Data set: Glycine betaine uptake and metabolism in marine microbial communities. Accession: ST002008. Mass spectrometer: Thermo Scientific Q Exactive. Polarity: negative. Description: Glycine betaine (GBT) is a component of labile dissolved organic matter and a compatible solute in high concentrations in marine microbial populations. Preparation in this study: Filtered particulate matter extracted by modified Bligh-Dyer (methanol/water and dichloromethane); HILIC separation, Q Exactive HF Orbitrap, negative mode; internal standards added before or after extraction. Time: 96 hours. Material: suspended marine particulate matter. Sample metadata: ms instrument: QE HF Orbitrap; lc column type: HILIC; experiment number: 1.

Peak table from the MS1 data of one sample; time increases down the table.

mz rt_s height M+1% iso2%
145.0510 546 4.2e5 - -
131.0354 546 2.9e5 - -
96.9209 546 2.6e5 - -
159.0666 546 1.8e5 - -
133.0510 546 1.7e5 - -
262.7841 546 1.1e5 - -
74.9607 546 1.0e5 - -
133.0396 546 9.3e4 - -
162.0665 546 8.0e4 - -
111.0553 547 1.3e5 - -
177.0775 547 9.3e4 - -
161.0458 547 6.9e4 - -
60.9572 548 1.4e5 - -
76.9688 548 8.1e4 - -
60.8696 549 3.5e5 - -
114.0185 549 1.0e5 - -
201.1127 549 9.8e4 - -
149.0459 549 7.3e4 - -
163.0617 550 1.9e5 - -
82.0286 550 1.8e5 - -
186.0779 550 1.6e5 - -
68.0130 550 1.4e5 - -
189.0773 550 1.1e5 - -
164.0343 550 6.5e4 - -
65.0133 551 3.1e5 - -
92.0242 551 2.7e5 - -
157.0511 551 2.6e5 - -
148.0507 551 2.4e5 - -
136.0506 551 2.0e5 - -
175.0615 551 1.8e5 - -
122.0349 551 1.8e5 - -
124.0506 551 1.7e5 - -
65.9972 551 1.5e5 - -
66.0085 551 1.3e5 - -
99.0188 551 1.2e5 - -
110.0348 551 1.2e5 - -
123.0553 551 1.2e5 - -
173.0822 551 8.5e4 - -
137.0346 551 7.9e4 - -
138.0662 551 7.8e4 - -
125.0345 552 6.9e4 - -
137.8908 552 8.5e4 - -
144.0557 552 8.2e4 - -
101.0233 553 6.3e4 - -
60.8696 554 3.3e5 - -
61.0169 555 2.4e5 - -
60.9672 555 1.6e5 - -
166.8356 556 3.2e5 - -
286.8802 558 1.3e5 - -
152.0014 559 1.3e5 - -
256.2363 559 8.1e4 - -
99.9689 560 6.6e4 - -
76.9688 560 5.8e4 - -
60.8696 561 3.6e5 - -
61.0008 562 6.3e5 - -
63.9994 562 5.4e4 - -
195.8105 562 4.3e4 - -
156.9968 563 1.8e5 - -
156.0044 563 1.6e5 - -
196.0642 563 6.8e4 - -
111.0552 563 5.1e4 - -
206.8220 563 4.4e4 - -
171.0667 564 2.1e5 - -
134.0350 564 1.7e5 - -
61.0047 564 1.1e5 - -
138.0187 564 6.8e4 - -
193.0502 564 5.9e4 - -
130.0401 565 2.3e5 - -
248.9157 565 1.4e5 - -
173.0816 565 1.3e5 - -
116.0705 565 5.9e4 - -
210.9415 566 3.1e5 - -
60.8697 566 2.8e5 - -
61.0023 566 2.6e5 - -
115.0026 566 2.6e5 - -
246.9185 566 1.4e5 - -
146.0239 566 5.9e4 - -
100.0029 566 5.4e4 - -
78.9579 567 6.3e4 - -
210.9540 567 7.7e4 - -
137.9395 567 6.9e4 - -
61.0067 567 5.9e4 - -
318.0614 568 1.2e5 - -
128.0342 568 6.0e4 - -
124.1208 568 5.7e4 - -
138.8592 568 5.1e4 - -
346.8917 568 4.5e4 - -
129.8919 569 5.9e5 - -
212.9387 569 1.5e5 - -
311.1689 569 5.2e4 - -
129.0182 570 4.1e4 - -
248.0532 571 1.2e5 - -
282.0846 571 7.6e4 - -
185.0825 572 4.2e4 - -
164.0346 573 3.7e4 - -
131.0353 574 2.3e5 - -
107.0240 574 1.1e5 - -
172.0622 574 9.8e4 - -
227.9967 574 8.0e4 - -
162.0665 574 7.2e4 - -
173.0462 574 6.8e4 - -
161.0456 574 6.7e4 - -
114.0549 574 6.7e4 - -
146.0350 574 6.4e4 - -
217.1080 574 6.4e4 - -
183.0669 574 5.4e4 - -
171.0661 575 2.6e5 - -
144.0558 575 9.2e4 - -
127.0754 575 6.9e4 - -
125.0346 575 4.5e4 - -
182.0929 575 4.5e4 - -
102.0549 575 4.4e4 - -
60.9834 577 5.3e5 - -
288.8773 577 9.9e4 - -
146.0238 578 3.6e4 - -
199.1698 579 4.9e4 - -
60.8697 580 1.9e5 - -
61.0168 580 9.1e4 - -
136.8799 580 3.7e4 - -
129.8919 580 6.3e5 - -
88.0028 580 1.0e5 - -
114.9192 580 9.6e4 - -
210.8992 580 5.6e4 - -
246.9822 580 4.4e4 - -
216.0888 580 3.4e4 - -
61.0042 581 8.2e4 - -
61.9911 581 6.3e4 - -
100.9700 581 4.1e4 - -
61.0076 581 4.0e4 - -
130.9242 582 4.3e4 - -
132.9213 582 4.0e4 - -
125.8990 582 3.8e4 - -
134.8942 583 6.2e5 - -
126.9025 583 1.7e5 - -
136.0506 583 1.7e5 - -
107.0240 583 1.1e5 - -
96.9764 583 9.1e4 - -
226.8684 583 6.0e4 - -
179.0343 583 4.7e4 - -
217.0296 583 4.4e4 - -
330.4815 583 4.0e4 - -
201.0775 583 3.9e4 - -
61.0011 584 2.9e5 - -
66.0085 584 8.3e4 - -
111.9257 584 6.1e4 - -
81.0446 584 5.7e4 - -
108.0192 584 5.4e4 - -
88.0392 584 3.2e4 - -
132.0292 584 3.1e4 - -
112.9220 585 3.5e5 - -
110.9334 585 3.1e4 - -
150.0551 586 9.0e4 - -
149.0451 586 8.6e4 - -
208.9023 586 6.7e4 - -
99.9246 586 3.4e4 - -
199.8046 586 2.7e4 - -
112.9981 587 2.3e5 - -
142.9720 587 2.2e5 - -
87.9714 587 2.0e5 - -
193.9786 587 2.0e5 - -
112.9845 587 1.9e5 - -
197.9727 587 1.4e5 - -
199.9697 587 4.3e4 - -
162.9815 587 3.6e4 - -
356.9832 587 3.5e4 - -
187.0970 588 3.9e5 12 -
140.9749 588 2.6e5 - -
195.9756 588 2.5e5 - -
89.9685 588 1.3e5 - -
144.9690 588 8.9e4 - -
228.8656 588 5.1e4 - -
303.9799 588 4.4e4 - -
106.9216 588 3.9e4 - -
162.8381 588 3.8e4 - -
184.0068 589 2.8e5 - -
74.9390 590 2.3e5 - -
125.9453 590 6.7e4 - -
325.1847 590 3.6e4 - -
228.0698 590 3.3e4 - -
247.0864 590 2.7e4 - -
128.8996 591 1.5e5 - -
175.0718 591 5.2e4 - -
208.0611 591 3.9e4 - -
60.8692 591 2.0e5 - -
179.0556 591 8.1e4 - -
121.0397 591 6.6e4 - -
89.0134 591 6.3e4 - -
137.0347 591 6.0e4 - -
183.0669 591 5.7e4 - -
146.0351 591 5.6e4 - -
131.0353 592 2.4e5 - -
130.0400 592 2.3e5 - -
213.0889 592 8.6e4 - -
185.0822 592 7.1e4 - -
160.0509 592 6.6e4 - -
165.0774 592 5.1e4 - -
148.8905 592 5.1e4 - -
226.0727 592 3.4e4 - -
134.0350 593 2.5e5 - -
191.0192 593 2.5e5 - -
